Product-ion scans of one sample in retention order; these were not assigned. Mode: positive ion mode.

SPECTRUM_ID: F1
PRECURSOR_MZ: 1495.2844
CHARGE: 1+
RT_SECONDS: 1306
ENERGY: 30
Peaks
575.505 (42),
581.254 (36),
589.516 (93),
603.529 (100),
617.553 (49),
1210.014 (66)
//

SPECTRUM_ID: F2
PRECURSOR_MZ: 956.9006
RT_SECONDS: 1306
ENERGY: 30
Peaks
116.683 (84),
121.024 (90),
562.555 (100),
910.149 (90)
//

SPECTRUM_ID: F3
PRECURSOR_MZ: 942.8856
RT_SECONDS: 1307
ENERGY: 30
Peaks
138.641 (86),
160.186 (80),
230.341 (90),
453.559 (100),
529.801 (81),
534.772 (82)
//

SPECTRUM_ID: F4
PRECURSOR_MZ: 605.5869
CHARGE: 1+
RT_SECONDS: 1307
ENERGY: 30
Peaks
104.850 (88),
174.592 (80),
304.640 (100),
472.410 (88),
520.954 (82)
//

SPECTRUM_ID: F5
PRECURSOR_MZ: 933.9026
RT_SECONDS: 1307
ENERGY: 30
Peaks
109.102 (39),
110.908 (38),
111.116 (34),
577.517 (53),
591.528 (54),
619.561 (51),
620.575 (44),
621.583 (54),
633.583 (98),
634.589 (55),
647.596 (55),
648.601 (42),
649.617 (100)
//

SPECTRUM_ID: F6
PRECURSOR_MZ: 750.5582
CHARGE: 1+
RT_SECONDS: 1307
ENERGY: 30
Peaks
88.112 (100),
486.778 (3),
515.306 (3),
641.087 (3)
//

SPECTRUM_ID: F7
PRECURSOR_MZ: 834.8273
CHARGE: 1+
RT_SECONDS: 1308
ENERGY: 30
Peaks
95.085 (18),
283.263 (19),
311.295 (48),
495.549 (12),
549.490 (37),
550.554 (25),
575.505 (17),
578.594 (15),
834.824 (100)
//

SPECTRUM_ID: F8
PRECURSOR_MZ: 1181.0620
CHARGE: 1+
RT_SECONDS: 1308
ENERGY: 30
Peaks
144.991 (86),
245.917 (85),
310.949 (83),
578.923 (89),
822.285 (100)
//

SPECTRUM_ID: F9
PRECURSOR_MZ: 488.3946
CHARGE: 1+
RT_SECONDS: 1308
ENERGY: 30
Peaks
53.033 (34),
58.212 (42),
88.112 (100),
112.802 (41),
117.947 (34),
138.659 (33)
//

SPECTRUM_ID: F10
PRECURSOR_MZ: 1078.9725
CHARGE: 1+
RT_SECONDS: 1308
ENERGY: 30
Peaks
333.017 (99),
486.497 (100)
//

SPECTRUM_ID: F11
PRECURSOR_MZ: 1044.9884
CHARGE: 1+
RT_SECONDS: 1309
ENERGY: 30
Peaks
418.002 (84),
706.437 (86),
716.407 (79),
847.663 (100)
//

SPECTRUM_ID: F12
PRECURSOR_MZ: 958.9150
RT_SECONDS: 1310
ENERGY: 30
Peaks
204.933 (56),
216.006 (56),
281.041 (72),
309.828 (61),
659.599 (100),
707.593 (69)
//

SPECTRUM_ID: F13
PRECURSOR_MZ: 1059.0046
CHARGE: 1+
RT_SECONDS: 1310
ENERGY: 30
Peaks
116.943 (99),
172.021 (99),
447.075 (100),
531.169 (98)
//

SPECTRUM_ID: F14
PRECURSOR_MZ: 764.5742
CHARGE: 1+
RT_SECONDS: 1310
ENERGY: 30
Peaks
102.128 (100),
108.560 (2),
116.651 (2),
190.479 (2),
265.469 (3),
460.107 (2),
549.452 (2)
//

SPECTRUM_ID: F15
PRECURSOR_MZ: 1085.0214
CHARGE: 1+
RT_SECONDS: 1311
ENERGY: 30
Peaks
900.893 (98),
1008.529 (100)
//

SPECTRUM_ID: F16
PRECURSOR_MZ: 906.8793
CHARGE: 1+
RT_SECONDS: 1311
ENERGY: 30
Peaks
640.415 (99),
829.970 (100)
//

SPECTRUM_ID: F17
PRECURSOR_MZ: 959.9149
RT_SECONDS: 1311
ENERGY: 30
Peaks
139.100 (90),
245.012 (86),
471.362 (79),
647.593 (100),
675.625 (94),
872.497 (93)
//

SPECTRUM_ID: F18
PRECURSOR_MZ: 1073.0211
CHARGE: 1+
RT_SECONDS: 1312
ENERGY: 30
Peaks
141.201 (100),
143.732 (93),
147.485 (81),
456.947 (100)
//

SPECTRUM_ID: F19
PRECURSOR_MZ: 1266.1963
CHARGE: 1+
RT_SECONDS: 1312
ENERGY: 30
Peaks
149.132 (99),
200.049 (100),
295.144 (88),
747.766 (97),
847.376 (90)
//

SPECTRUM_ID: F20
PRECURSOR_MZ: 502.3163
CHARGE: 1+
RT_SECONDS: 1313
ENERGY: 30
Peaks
80.879 (15),
88.112 (100),
134.852 (13),
483.826 (14)
//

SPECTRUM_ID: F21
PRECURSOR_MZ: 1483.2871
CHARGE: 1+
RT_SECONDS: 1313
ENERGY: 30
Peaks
178.790 (79),
294.017 (90),
417.363 (94),
577.519 (100),
1256.457 (84)
//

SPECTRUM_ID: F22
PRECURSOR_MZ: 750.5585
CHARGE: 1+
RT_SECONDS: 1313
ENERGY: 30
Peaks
86.490 (2),
88.112 (100),
462.680 (3)
//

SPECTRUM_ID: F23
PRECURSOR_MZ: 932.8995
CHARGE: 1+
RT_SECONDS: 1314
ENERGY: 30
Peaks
102.045 (30),
619.574 (80),
620.583 (81),
633.584 (45),
634.606 (100),
646.584 (48),
647.599 (42),
648.595 (44)
//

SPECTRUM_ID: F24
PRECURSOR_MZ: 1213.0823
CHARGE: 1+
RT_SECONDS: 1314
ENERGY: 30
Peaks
149.133 (81),
159.951 (84),
223.785 (78),
257.962 (83),
549.492 (100),
576.858 (78)
//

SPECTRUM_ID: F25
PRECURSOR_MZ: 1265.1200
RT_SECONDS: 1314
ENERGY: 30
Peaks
187.649 (86),
198.576 (92),
1006.451 (100)
//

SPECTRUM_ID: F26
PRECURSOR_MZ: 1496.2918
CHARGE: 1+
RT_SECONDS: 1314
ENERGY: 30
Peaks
183.039 (93),
280.349 (100),
434.210 (97),
577.528 (97),
748.449 (96)
//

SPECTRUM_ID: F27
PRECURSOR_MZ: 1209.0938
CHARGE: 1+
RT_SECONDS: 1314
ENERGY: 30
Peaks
140.554 (80),
141.768 (73),
235.697 (77),
929.571 (100)
//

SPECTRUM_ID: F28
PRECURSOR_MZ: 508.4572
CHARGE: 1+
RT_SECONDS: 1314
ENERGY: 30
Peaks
56.602 (21),
66.412 (19),
75.261 (23),
88.112 (100)
//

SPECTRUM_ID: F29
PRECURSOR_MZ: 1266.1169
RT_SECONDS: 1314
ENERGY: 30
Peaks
140.708 (100),
188.203 (95)
//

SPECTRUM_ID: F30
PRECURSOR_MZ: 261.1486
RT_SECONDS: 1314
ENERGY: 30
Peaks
58.934 (83),
63.118 (75),
70.066 (79),
87.176 (74),
109.375 (88),
116.251 (71),
142.300 (84),
164.892 (100)
//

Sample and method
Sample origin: Caenorhabditis elegans
Instrument: Thermo Orbitrap ID-X Tribrid
This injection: method: positive mode lipidomics, C18; medium: NGM plates with OP50, 51 mM NaCl; material: whole worms (day 1 adults); genotype: wild type; time: day 1 adult; chromatography: Reversed phase; Thermo Accucore Vanquish C18+ UHPLC (100 x 2.1mm, 1.5um)
Study: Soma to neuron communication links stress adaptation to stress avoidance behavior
